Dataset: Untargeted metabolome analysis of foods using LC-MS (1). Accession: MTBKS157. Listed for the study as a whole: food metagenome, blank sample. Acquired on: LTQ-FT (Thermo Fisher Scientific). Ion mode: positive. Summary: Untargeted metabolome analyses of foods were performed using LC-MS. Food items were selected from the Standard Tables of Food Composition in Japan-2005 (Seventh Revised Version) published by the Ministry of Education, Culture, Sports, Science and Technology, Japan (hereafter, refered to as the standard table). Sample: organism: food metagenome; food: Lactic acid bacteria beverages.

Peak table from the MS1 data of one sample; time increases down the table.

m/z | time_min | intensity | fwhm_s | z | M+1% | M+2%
628.341 | 48.92 | 3.6e6 | 19 | 2 | 75 | -
1255.675 | 48.92 | 1.6e6 | 19 | 1 | 70 | 33
678.362 | 48.92 | 8.5e5 | 19 | 2 | 85 | -
821.445 | 48.92 | 1.2e5 | 19 | - | - | -
1133.583 | 49.08 | 1.9e5 | 19 | 1 | 45 | -
1133.914 | 49.08 | 1.9e5 | 23 | - | - | -
1134.249 | 49.08 | 1.2e5 | 33 | - | - | -
911.496 | 49.23 | 1.2e5 | 18 | - | - | -
968.488 | 49.30 | 1.5e6 | 18 | 1 | 59 | 19
484.748 | 49.30 | 4.9e5 | 18 | 2 | 63 | -
705.367 | 49.38 | 1.0e5 | 19 | 2 | 94 | -
739.916 | 49.47 | 1.9e5 | 20 | - | - | -
829.967 | 49.55 | 6.1e5 | 20 | 2 | 101 | -
837.801 | 49.55 | 1.4e5 | 20 | 3 | 150 | -
920.173 | 49.55 | 1.1e5 | 25 | - | - | -
920.507 | 49.55 | 9.3e4 | 25 | - | - | -
658.890 | 49.72 | 1.6e6 | 22 | 2 | 77 | -
891.480 | 49.79 | 1.2e7 | 16 | 2 | 98 | -
899.994 | 49.79 | 2.0e6 | 16 | 2 | 95 | -
594.656 | 49.79 | 8.2e5 | 16 | 3 | 105 | -
715.913 | 49.79 | 5.9e5 | 16 | 2 | 82 | -
902.476 | 49.79 | 2.4e5 | 16 | 2 | 94 | -
910.458 | 49.79 | 2.2e5 | 16 | 2 | 103 | -
612.629 | 49.79 | 2.1e5 | 16 | 3 | 111 | -
918.439 | 49.79 | 2.0e5 | 16 | 2 | 94 | -
891.784 | 49.79 | 1.2e5 | 16 | 2 | 54 | -
1188.976 | 49.79 | 1.0e5 | 16 | - | - | -
607.305 | 49.79 | 9.8e4 | 16 | 3 | 128 | -
602.643 | 49.79 | 9.5e4 | 16 | 3 | 103 | -
1092.068 | 49.91 | 2.5e5 | 26 | 1 | 21 | -
1091.814 | 49.91 | 1.8e5 | 31 | 2 | 127 | -
840.429 | 49.91 | 1.6e5 | 16 | - | - | -
1092.568 | 49.91 | 1.4e5 | 26 | - | - | -
1054.120 | 50.06 | 3.5e5 | 20 | 2 | 125 | -
703.082 | 50.06 | 2.6e5 | 23 | 3 | 126 | -
1022.904 | 50.15 | 3.3e5 | 22 | - | - | -
1023.240 | 50.15 | 3.0e5 | 17 | - | - | -
1023.573 | 50.15 | 2.1e5 | 17 | - | - | -
667.845 | 50.60 | 1.2e5 | 40 | 2 | 76 | -
734.903 | 50.60 | 1.2e5 | 16 | 2 | 97 | -
1017.051 | 50.70 | 6.2e5 | 24 | 1 | 15 | -
882.501 | 50.70 | 5.8e5 | 20 | 2 | 101 | -
1016.801 | 50.70 | 5.3e5 | 24 | 2 | 98 | -
1017.553 | 50.70 | 3.6e5 | 24 | - | - | -
1355.728 | 50.70 | 3.3e5 | 18 | - | - | -
1016.552 | 50.70 | 2.3e5 | 18 | - | - | -
776.925 | 50.70 | 1.8e5 | 15 | 2 | 82 | -
891.017 | 50.70 | 1.2e5 | 15 | 2 | 90 | -
1356.043 | 50.77 | 3.2e5 | 18 | - | - | -
724.409 | 51.11 | 1.2e5 | 22 | 2 | 82 | -
996.209 | 51.17 | 1.1e5 | 18 | - | - | -
1131.614 | 51.17 | 9.2e4 | 22 | - | - | -
995.543 | 51.17 | 9.1e4 | 26 | 1 | 94 | -
923.011 | 51.25 | 1.3e5 | 31 | 2 | 116 | -
1017.299 | 51.49 | 3.0e5 | 18 | 1 | 13 | -
1017.047 | 51.49 | 2.0e5 | 23 | 2 | 112 | -
1017.799 | 51.49 | 1.6e5 | 33 | - | - | -
1356.064 | 51.49 | 1.5e5 | 23 | - | - | -
706.367 | 51.49 | 1.2e5 | 18 | 2 | 94 | -
1016.797 | 51.49 | 9.1e4 | 23 | - | - | -
914.503 | 51.56 | 8.1e5 | 23 | 3 | 146 | -
1371.254 | 51.56 | 1.5e5 | 23 | 2 | 126 | -
1052.546 | 51.73 | 9.2e5 | 20 | 1 | 66 | 24
526.776 | 51.73 | 3.8e5 | 20 | 2 | 64 | -
565.265 | 51.90 | 1.3e5 | 26 | 1 | 36 | -
772.760 | 51.98 | 9.8e5 | 26 | 3 | 123 | -
1158.637 | 51.98 | 6.6e5 | 26 | 2 | 133 | -
1167.151 | 51.98 | 1.9e5 | 26 | 2 | 122 | -
908.519 | 52.32 | 2.5e5 | 21 | 3 | 148 | -
466.767 | 52.32 | 1.2e5 | 19 | 2 | 46 | -
932.527 | 52.42 | 4.5e5 | 19 | 1 | 52 | 21
850.990 | 52.63 | 5.6e6 | 25 | 2 | 96 | -
859.504 | 52.63 | 1.3e6 | 25 | 2 | 100 | -
1095.592 | 52.63 | 4.7e5 | 20 | 1 | 58 | 27
548.299 | 52.63 | 3.5e5 | 20 | 2 | 65 | -
869.965 | 52.63 | 1.5e5 | 20 | 2 | 101 | -
861.981 | 52.63 | 1.3e5 | 20 | 2 | 94 | -
877.951 | 52.63 | 1.3e5 | 20 | 2 | 99 | -
585.636 | 52.63 | 1.2e5 | 15 | 3 | 89 | -
877.995 | 53.24 | 3.2e5 | 34 | 2 | 106 | -
932.196 | 53.48 | 1.8e6 | 22 | 3 | 173 | -
937.872 | 53.48 | 3.0e5 | 22 | 3 | 159 | -
699.649 | 53.48 | 1.8e5 | 22 | 2 | 53 | -
1397.797 | 53.48 | 1.8e5 | 16 | 2 | 168 | -
699.900 | 53.48 | 1.6e5 | 21 | - | - | -
699.398 | 53.48 | 9.7e4 | 22 | 1 | 52 | -
950.195 | 53.93 | 1.0e5 | 27 | 3 | 177 | -
1343.033 | 54.33 | 2.5e5 | 17 | - | - | -
1342.425 | 54.33 | 2.4e5 | 21 | - | - | -
1007.294 | 54.38 | 3.7e5 | 21 | 1 | 13 | -
1007.044 | 54.38 | 2.9e5 | 21 | 2 | 111 | -
1342.723 | 54.38 | 2.9e5 | 21 | - | - | -
1007.795 | 54.38 | 2.1e5 | 21 | - | - | -
1006.795 | 54.38 | 1.5e5 | 21 | - | - | -
910.434 | 55.22 | 5.4e5 | 19 | 1 | 60 | 19
660.357 | 56.34 | 4.4e5 | 18 | 1 | 37 | 9
404.206 | 72.19 | 4.5e5 | 25 | 1 | 24 | 4
790.378 | 72.19 | 4.3e5 | 19 | 1 | 48 | 13
387.180 | 72.19 | 2.2e5 | 25 | 1 | 25 | 4
418.222 | 72.19 | 2.0e5 | 31 | 1 | 28 | 5
253.085 | 73.15 | 9.3e6 | 27 | 1 | 18 | 2
505.163 | 73.15 | 2.0e6 | 25 | 1 | 35 | 7
650.176 | 73.15 | 2.8e5 | 25 | 2 | 85 | -
776.213 | 73.15 | 2.7e5 | 25 | 2 | 111 | -
403.138 | 75.59 | 1.0e5 | 24 | 1 | 24 | 4
433.149 | 77.64 | 1.8e5 | 22 | 1 | 24 | 4
804.488 | 89.69 | 9.5e4 | 46 | 1 | 48 | 15
281.247 | 90.58 | 1.1e5 | 24 | 1 | 20 | -
327.271 | 97.18 | 1.0e5 | 231 | - | - | -
520.269 | 97.69 | 9.2e4 | 27 | 1 | 36 | 6
654.331 | 101.02 | 1.4e5 | 18 | 1 | 37 | -
637.306 | 101.02 | 1.2e5 | 14 | 1 | 36 | -
280.263 | 101.22 | 6.8e5 | 18 | 1 | 19 | 2
592.548 | 101.22 | 1.7e5 | 20 | 1 | 49 | 11
282.279 | 104.93 | 1.3e6 | 13 | 1 | 19 | -
594.564 | 104.93 | 2.3e5 | 13 | - | - | -
182.985 | 105.17 | 1.8e5 | 15 | - | - | -
494.811 | 105.17 | 1.6e5 | 14 | - | - | -
303.883 | 105.17 | 1.2e5 | 15 | - | - | -
